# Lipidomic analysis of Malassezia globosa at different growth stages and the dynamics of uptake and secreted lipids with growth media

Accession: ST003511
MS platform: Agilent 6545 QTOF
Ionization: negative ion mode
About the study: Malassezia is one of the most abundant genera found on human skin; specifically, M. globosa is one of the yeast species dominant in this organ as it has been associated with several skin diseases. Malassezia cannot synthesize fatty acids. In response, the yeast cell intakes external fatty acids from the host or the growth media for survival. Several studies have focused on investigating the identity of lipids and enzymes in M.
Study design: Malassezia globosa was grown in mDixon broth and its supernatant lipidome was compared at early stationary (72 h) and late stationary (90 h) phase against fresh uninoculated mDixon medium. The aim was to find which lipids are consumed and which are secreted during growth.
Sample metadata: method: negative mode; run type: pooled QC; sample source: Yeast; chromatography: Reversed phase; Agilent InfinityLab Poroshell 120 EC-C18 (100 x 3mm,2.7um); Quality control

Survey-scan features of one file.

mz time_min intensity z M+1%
595.293 0.92 1.8e3 - -
567.282 0.92 1.8e3 - -
299.187 0.92 1.7e3 - -
231.161 0.92 1.6e3 - -
852.563 0.92 1.6e3 1 62
337.205 0.92 1.6e3 - -
523.288 0.92 1.5e3 - -
496.298 0.92 1.4e3 - -
301.203 0.92 1.3e3 - -
239.129 0.92 1.3e3 - -
507.178 0.92 1.3e3 - -
271.191 0.92 1.2e3 - -
882.575 0.92 1.2e3 - -
566.286 0.92 1.2e3 - -
884.589 0.92 2.8e3 1 69
297.153 0.92 2.2e3 - -
900.588 0.92 2.1e3 1 64
435.276 0.92 2.1e3 - -
127.113 0.92 2.0e3 - -
840.569 0.92 2.0e3 - -
309.174 0.92 1.9e3 - -
593.407 0.92 1.9e3 - -
353.200 0.92 1.8e3 - -
371.245 0.92 1.2e3 - -
167.108 0.92 1.2e3 - -
581.408 0.92 1.2e3 - -
381.232 0.92 1.1e3 - -
881.571 0.92 1.1e3 - -
737.522 0.93 2.8e3 1 27
211.115 0.93 2.6e3 - -
555.293 0.93 2.5e3 1 48
131.014 0.93 2.1e3 - -
939.598 0.93 2.1e3 1 77
456.295 0.93 1.6e3 - -
365.211 0.93 1.5e3 - -
922.566 0.93 1.2e3 - -
311.187 0.93 1.1e3 - -
139.113 0.93 1.1e3 - -
349.204 0.93 1.1e3 - -
367.212 0.93 1.0e3 - -
838.585 0.93 3.2e3 1 40
392.231 0.93 2.2e3 1 36
804.473 0.93 1.8e3 1 33
957.612 0.93 1.4e3 - -
373.242 0.93 1.2e3 - -
632.318 0.93 1.0e3 - -
355.231 0.94 2.7e3 - -
468.979 0.94 2.6e3 - -
971.623 0.94 2.3e3 1 51
387.150 0.94 2.2e3 - -
338.199 0.94 2.1e3 - -
818.491 0.94 1.6e3 1 49
354.235 0.94 1.5e3 - -
469.979 0.94 1.4e3 - -
969.607 0.94 1.4e3 1 79
351.219 0.94 1.1e3 - -
509.320 0.94 1.0e3 - -
211.135 0.94 1.8e3 - -
999.619 0.94 1.8e3 1 55
170.833 0.94 1.2e3 - -
403.250 0.95 2.0e3 1 35
460.308 0.95 1.2e3 - -
363.773 0.96 1.5e3 - -
359.282 0.96 1.2e3 - -
474.288 0.96 2.1e3 1 49
426.266 0.96 2.0e3 - -
165.056 0.96 1.7e3 - -
434.294 0.96 1.5e3 - -
469.283 0.96 1.1e3 - -
439.013 0.96 1.0e3 - -
263.877 0.97 3.2e3 - -
505.330 0.97 2.3e3 - -
265.875 0.97 1.9e3 - -
463.307 0.97 1.8e3 - -
942.627 0.97 1.8e3 1 41
879.612 0.97 1.1e3 - -
940.631 0.97 1.8e3 - -
345.229 0.97 1.4e3 - -
875.581 0.97 1.3e3 1 36
606.323 0.97 1.2e3 - -
914.621 0.97 1.0e3 - -
904.611 0.98 2.1e3 - -
935.580 0.98 1.6e3 - -
479.267 0.98 1.5e3 - -
1354.926 0.98 1.4e3 1 80
157.015 0.98 1.3e3 - -
1390.899 0.98 1.3e3 1 102
534.328 0.98 1.0e3 - -
901.634 0.98 3.0e3 1 24
534.308 0.98 2.6e3 - -
535.323 0.98 2.4e3 - -
911.601 0.98 1.4e3 - -
912.618 0.98 1.3e3 - -
433.261 0.98 1.2e3 - -
493.338 0.98 1.2e3 - -
515.324 0.98 1.1e3 - -
560.332 0.99 1.3e3 - -
452.320 0.99 1.1e3 - -
936.582 0.99 1.0e3 - -
486.284 1.00 1.6e3 - -
520.311 1.00 1.6e3 1 46
506.347 1.00 1.1e3 - -
441.243 1.01 3.1e3 1 39
205.013 1.01 2.4e3 - -
880.576 1.01 2.4e3 1 62
837.533 1.01 1.3e3 - -
485.288 1.01 1.3e3 - -
255.161 1.01 1.2e3 - -
985.638 1.01 1.2e3 - -
565.267 1.01 1.0e3 - -
876.559 1.02 1.3e3 - -
468.263 1.02 1.3e3 - -
326.199 1.02 2.5e3 1 35
841.548 1.02 1.4e3 1 83
590.316 1.02 1.3e3 - -
481.282 1.03 1.1e3 - -
742.495 1.03 2.6e3 - -
1370.922 1.03 1.1e3 - -
213.131 1.03 1.1e3 - -
548.233 1.04 2.9e3 - -
922.621 1.04 1.8e3 - -
643.439 1.04 1.8e3 - -
259.192 1.04 1.4e3 - -
538.314 1.04 1.3e3 - -
802.516 1.04 1.2e3 1 48
899.493 1.04 2.1e3 1 74
870.543 1.04 1.2e3 1 72
445.179 1.04 1.1e3 - -
445.106 1.05 1.5e3 - -
890.567 1.05 1.5e3 1 79
746.470 1.05 1.4e3 1 67
550.204 1.05 1.3e3 - -
537.241 1.05 1.2e3 - -
445.076 1.05 1.7e3 - -
549.235 1.05 1.4e3 - -
1369.309 1.05 1.1e3 1 57
604.292 1.05 1.1e3 - -
949.615 1.05 1.0e3 1 67
475.306 1.06 1.5e3 - -
965.612 1.06 1.3e3 1 61
758.489 1.06 1.3e3 1 63
975.613 1.06 1.2e3 - -
1354.924 1.06 1.1e3 - -
743.498 1.06 1.1e3 - -
714.464 1.07 3.1e3 1 42
534.307 1.07 2.8e3 - -
1368.917 1.07 2.7e3 1 83
231.161 1.07 2.2e3 - -
533.310 1.07 1.8e3 - -
605.329 1.07 1.2e3 - -
496.308 1.07 1.2e3 - -
516.296 1.07 1.6e3 - -
561.322 1.08 2.7e3 - -
1384.886 1.08 2.0e3 1 109
520.326 1.08 1.4e3 - -
518.350 1.09 3.0e3 1 44
1390.900 1.09 1.3e3 1 66
243.160 1.09 1.2e3 - -
477.323 1.09 1.1e3 - -
311.224 1.10 1.6e3 - -
255.161 1.10 1.3e3 - -
527.324 1.11 3.3e3 1 32
399.240 1.11 2.7e3 1 33
131.014 1.11 1.9e3 - -
437.290 1.11 1.3e3 - -
363.256 1.12 1.2e3 - -
428.282 1.12 1.8e3 - -
351.220 1.12 1.1e3 - -
357.230 1.13 2.4e3 - -
393.266 1.13 2.0e3 1 29
267.161 1.13 1.3e3 - -
157.016 1.13 1.2e3 - -
123.902 1.13 2.8e3 - -
155.874 1.14 1.1e3 - -
169.834 1.14 1.1e3 - -
506.350 1.14 1.0e3 - -
248.972 1.14 3.0e3 - -
525.320 1.15 2.0e3 - -
576.319 1.15 1.4e3 - -
389.271 1.15 1.0e3 - -
911.638 1.15 2.9e3 1 74
223.797 1.15 1.1e3 - -
506.331 1.16 2.6e3 1 35
107.025 1.16 1.5e3 - -
925.652 1.16 1.4e3 1 72
578.333 1.16 1.2e3 - -
251.130 1.16 1.2e3 - -
451.309 1.17 2.4e3 1 35
469.236 1.17 1.4e3 - -
872.599 1.17 1.2e3 - -
914.639 1.17 1.1e3 1 73
283.265 1.18 2.6e3 - -
869.544 1.18 1.8e3 1 48
549.270 1.18 1.6e3 - -
528.319 1.18 1.4e3 - -
579.326 1.18 1.2e3 1 59
441.243 1.18 1.1e3 - -
340.213 1.18 1.0e3 - -
498.271 1.18 3.1e3 1 36
473.252 1.18 2.4e3 - -
